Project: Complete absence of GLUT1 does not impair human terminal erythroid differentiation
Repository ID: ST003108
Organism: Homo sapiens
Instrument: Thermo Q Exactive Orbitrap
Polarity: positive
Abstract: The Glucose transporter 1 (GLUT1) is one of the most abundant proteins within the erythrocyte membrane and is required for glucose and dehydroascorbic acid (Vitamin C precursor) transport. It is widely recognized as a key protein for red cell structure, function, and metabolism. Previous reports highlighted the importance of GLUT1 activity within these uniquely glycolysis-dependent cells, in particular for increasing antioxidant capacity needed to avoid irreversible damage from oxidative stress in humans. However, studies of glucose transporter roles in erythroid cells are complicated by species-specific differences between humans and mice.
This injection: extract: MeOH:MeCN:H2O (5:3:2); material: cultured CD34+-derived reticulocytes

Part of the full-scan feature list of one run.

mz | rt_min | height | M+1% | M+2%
798.5331 | 2.98 | 7.7e3 | - | -
301.1406 | 2.98 | 6.8e3 | - | -
140.9512 | 2.98 | 6.6e3 | - | -
163.9904 | 2.99 | 5.2e4 | - | -
391.3290 | 2.99 | 2.9e4 | - | -
90.5075 | 2.99 | 1.1e4 | - | -
128.9508 | 2.99 | 7.9e3 | - | -
185.0613 | 2.99 | 5.2e3 | - | -
743.5389 | 3.00 | 3.8e4 | - | -
738.5038 | 3.00 | 2.4e4 | 51 | -
174.1276 | 3.00 | 1.3e4 | - | -
87.0047 | 3.00 | 8.0e3 | - | -
107.9672 | 3.00 | 7.3e3 | - | -
146.1175 | 3.00 | 7.0e3 | - | -
423.3463 | 3.00 | 6.3e3 | - | -
800.5492 | 3.00 | 6.3e3 | - | -
281.1645 | 3.00 | 5.3e3 | - | -
610.1834 | 3.00 | 5.2e3 | - | -
242.2839 | 3.00 | 4.9e3 | - | -
708.5105 | 3.01 | 1.2e5 | 47 | 12
663.4526 | 3.01 | 8.9e4 | - | -
680.4793 | 3.01 | 5.1e4 | 42 | 13
609.4957 | 3.01 | 1.9e4 | 47 | -
587.5139 | 3.01 | 1.5e4 | - | -
200.9955 | 3.01 | 1.2e4 | - | -
138.9952 | 3.01 | 1.2e4 | - | -
665.4592 | 3.01 | 9.7e3 | - | -
131.9298 | 3.01 | 8.5e3 | - | -
786.4995 | 3.01 | 7.4e3 | - | -
174.9533 | 3.01 | 7.2e3 | - | -
229.1364 | 3.01 | 6.8e3 | - | -
274.2736 | 3.01 | 5.8e3 | - | -
186.9808 | 3.01 | 5.6e3 | - | -
762.5975 | 3.01 | 4.7e3 | - | -
383.3302 | 3.01 | 5.8e4 | 30 | -
328.3205 | 3.01 | 2.7e4 | - | -
357.1465 | 3.01 | 1.9e4 | - | -
616.4927 | 3.01 | 9.6e3 | - | -
580.3604 | 3.01 | 9.5e3 | - | -
225.1960 | 3.01 | 5.3e3 | - | -
593.4168 | 3.02 | 4.6e4 | 41 | -
571.4350 | 3.02 | 1.6e4 | - | -
406.3283 | 3.03 | 1.7e4 | - | -
384.3469 | 3.03 | 9.4e3 | - | -
685.4346 | 3.04 | 1.5e5 | 43 | 13
409.3307 | 3.04 | 7.3e4 | 28 | -
431.3126 | 3.04 | 6.6e4 | 30 | -
395.3151 | 3.04 | 4.7e4 | - | -
417.2968 | 3.04 | 3.6e4 | - | -
664.4561 | 3.04 | 3.6e4 | - | -
454.3885 | 3.04 | 2.3e4 | - | -
184.9854 | 3.04 | 1.1e4 | - | -
159.9691 | 3.04 | 9.6e3 | - | -
97.5149 | 3.04 | 9.6e3 | - | -
424.3626 | 3.04 | 6.6e3 | - | -
385.2919 | 3.04 | 6.1e3 | - | -
171.0993 | 3.04 | 5.9e3 | - | -
371.1624 | 3.04 | 5.6e3 | - | -
873.5402 | 3.04 | 5.1e3 | - | -
98.0718 | 3.05 | 7.0e4 | - | -
182.9850 | 3.05 | 3.9e4 | - | -
142.1106 | 3.05 | 9.4e3 | - | -
267.1563 | 3.05 | 8.1e3 | - | -
137.1073 | 3.05 | 7.2e3 | - | -
70.0489 | 3.05 | 6.6e3 | - | -
140.0818 | 3.06 | 2.1e5 | - | -
179.0926 | 3.06 | 1.6e5 | - | -
122.0715 | 3.06 | 9.1e4 | - | -
110.0716 | 3.06 | 6.2e4 | - | -
136.0869 | 3.06 | 5.2e4 | - | -
95.0609 | 3.06 | 4.7e4 | - | -
137.0821 | 3.06 | 3.7e4 | - | -
109.0764 | 3.06 | 3.7e4 | - | -
124.0507 | 3.06 | 3.7e4 | - | -
72.0452 | 3.06 | 2.3e4 | - | -
249.1847 | 3.06 | 1.9e4 | - | -
107.0608 | 3.06 | 1.8e4 | - | -
356.2786 | 3.06 | 1.2e4 | - | -
197.1032 | 3.06 | 1.0e4 | - | -
177.0771 | 3.06 | 9.7e3 | - | -
200.0931 | 3.06 | 8.7e3 | - | -
701.4096 | 3.06 | 8.6e3 | - | -
520.1391 | 3.06 | 8.0e3 | - | -
503.1071 | 3.06 | 7.8e3 | - | -
464.1298 | 3.06 | 6.2e3 | - | -
148.0967 | 3.06 | 5.5e3 | - | -
137.0651 | 3.06 | 5.3e3 | - | -
385.3460 | 3.07 | 7.4e4 | 33 | -
403.3567 | 3.07 | 1.7e4 | - | -
367.3355 | 3.07 | 1.6e4 | - | -
311.2554 | 3.07 | 5.0e3 | - | -
520.3552 | 3.07 | 8.4e3 | - | -
541.1203 | 3.08 | 1.3e5 | 44 | 31
557.0942 | 3.08 | 9.2e4 | 47 | 37
564.1961 | 3.08 | 6.6e4 | 51 | 32
425.3384 | 3.08 | 4.2e4 | 41 | -
281.0506 | 3.08 | 3.3e4 | 19 | -
322.0772 | 3.08 | 1.7e4 | - | -
519.1388 | 3.08 | 1.6e4 | - | -
393.2974 | 3.08 | 1.3e4 | - | -
415.0360 | 3.08 | 9.7e3 | - | -
521.1395 | 3.08 | 8.9e3 | - | -
299.0614 | 3.08 | 8.7e3 | - | -
115.5740 | 3.08 | 6.6e3 | - | -
163.0977 | 3.09 | 9.4e4 | - | -
121.0636 | 3.09 | 1.7e4 | - | -
642.5787 | 3.09 | 1.0e4 | - | -
822.5252 | 3.09 | 7.3e3 | - | -
188.0923 | 3.09 | 6.9e3 | - | -
353.2293 | 3.09 | 6.5e3 | - | -
341.0174 | 3.10 | 5.3e3 | - | -
223.0635 | 3.11 | 1.3e5 | - | -
371.1008 | 3.11 | 1.1e5 | 24 | 20
633.1493 | 3.11 | 1.1e5 | 52 | 41
656.2251 | 3.11 | 5.5e4 | 61 | 44
355.0694 | 3.11 | 3.3e4 | - | -
445.1194 | 3.11 | 3.2e4 | 37 | -
224.0626 | 3.11 | 1.5e4 | - | -
225.0602 | 3.11 | 1.4e4 | - | -
248.0587 | 3.11 | 1.1e4 | - | -
111.0920 | 3.12 | 1.1e5 | - | -
87.0924 | 3.12 | 9.0e4 | - | -
126.1027 | 3.12 | 8.9e4 | - | -
97.0766 | 3.12 | 6.1e4 | - | -
503.3700 | 3.12 | 5.5e4 | 33 | -
153.1134 | 3.12 | 4.4e4 | - | -
128.1183 | 3.12 | 3.8e4 | - | -
70.0660 | 3.12 | 3.3e4 | - | -
71.0612 | 3.12 | 3.0e4 | - | -
99.0922 | 3.12 | 2.9e4 | - | -
138.1025 | 3.12 | 2.6e4 | - | -
151.0978 | 3.12 | 2.6e4 | - | -
68.0504 | 3.12 | 2.6e4 | - | -
840.5705 | 3.12 | 1.6e4 | - | -
76.0401 | 3.12 | 1.5e4 | - | -
101.1078 | 3.12 | 1.3e4 | - | -
593.1568 | 3.12 | 1.3e4 | - | -
463.3775 | 3.12 | 1.3e4 | - | -
475.2969 | 3.12 | 1.3e4 | - | -
115.0505 | 3.12 | 1.2e4 | - | -
75.0561 | 3.12 | 1.0e4 | - | -
261.0877 | 3.12 | 9.0e3 | - | -
139.0739 | 3.12 | 8.7e3 | - | -
135.1168 | 3.12 | 8.4e3 | - | -
802.5323 | 3.12 | 8.0e3 | - | -
745.5541 | 3.12 | 5.8e3 | - | -
668.5943 | 3.13 | 9.7e4 | 51 | 14
830.5661 | 3.13 | 7.5e4 | 51 | 27
809.5873 | 3.13 | 5.9e4 | - | -
768.5865 | 3.13 | 3.5e4 | 35 | 27
641.4782 | 3.13 | 3.3e4 | 50 | 19
818.6024 | 3.13 | 2.6e4 | 59 | -
820.5207 | 3.13 | 2.5e4 | - | -
971.5843 | 3.13 | 2.5e4 | - | -
796.5433 | 3.13 | 2.4e4 | - | -
794.5287 | 3.13 | 2.3e4 | - | -
766.5723 | 3.13 | 2.2e4 | 46 | -
748.5259 | 3.13 | 2.0e4 | - | -
778.5340 | 3.13 | 1.7e4 | 60 | -
774.5643 | 3.13 | 1.6e4 | 49 | -
794.6016 | 3.13 | 1.5e4 | 55 | -
814.5716 | 3.13 | 1.5e4 | 61 | -
908.7746 | 3.13 | 1.4e4 | - | -
788.5536 | 3.13 | 1.4e4 | - | -
822.5623 | 3.13 | 1.3e4 | - | -
619.5272 | 3.13 | 1.0e4 | - | -
822.6343 | 3.13 | 9.5e3 | - | -
727.5676 | 3.13 | 9.3e3 | - | -
547.3571 | 3.13 | 9.2e3 | - | -
728.5205 | 3.13 | 7.7e3 | - | -
769.6715 | 3.13 | 6.8e3 | - | -
787.6016 | 3.13 | 6.2e3 | - | -
810.5965 | 3.13 | 5.9e4 | 44 | -
834.5985 | 3.13 | 3.3e4 | 49 | 25
776.5559 | 3.13 | 3.3e4 | 64 | -
665.5684 | 3.13 | 2.5e4 | 61 | -
838.5565 | 3.13 | 1.8e4 | 57 | -
856.5823 | 3.13 | 1.6e4 | 53 | 46
904.4751 | 3.13 | 1.3e4 | 52 | -
881.7557 | 3.13 | 1.1e4 | 74 | -
497.2787 | 3.13 | 1.0e4 | - | -
339.2868 | 3.13 | 1.0e4 | - | -
786.5779 | 3.13 | 9.1e3 | - | -
401.3409 | 3.13 | 8.3e3 | - | -
824.6491 | 3.13 | 8.2e3 | - | -
614.5469 | 3.13 | 7.0e3 | - | -
780.5505 | 3.14 | 2.4e5 | 46 | -
441.3334 | 3.14 | 7.9e4 | 34 | -
750.5419 | 3.14 | 7.4e4 | 46 | -
270.2788 | 3.14 | 4.5e4 | - | -
754.5344 | 3.14 | 3.4e4 | 47 | -
828.5504 | 3.14 | 2.2e4 | 45 | -
812.5433 | 3.14 | 1.7e4 | 59 | -
818.5616 | 3.14 | 1.4e4 | - | -
419.3512 | 3.14 | 1.4e4 | - | -
772.5492 | 3.14 | 1.1e4 | - | -
805.0511 | 3.14 | 1.0e4 | - | -
833.5848 | 3.14 | 9.7e3 | - | -
752.5188 | 3.14 | 8.4e3 | - | -
433.2980 | 3.14 | 7.5e3 | - | -
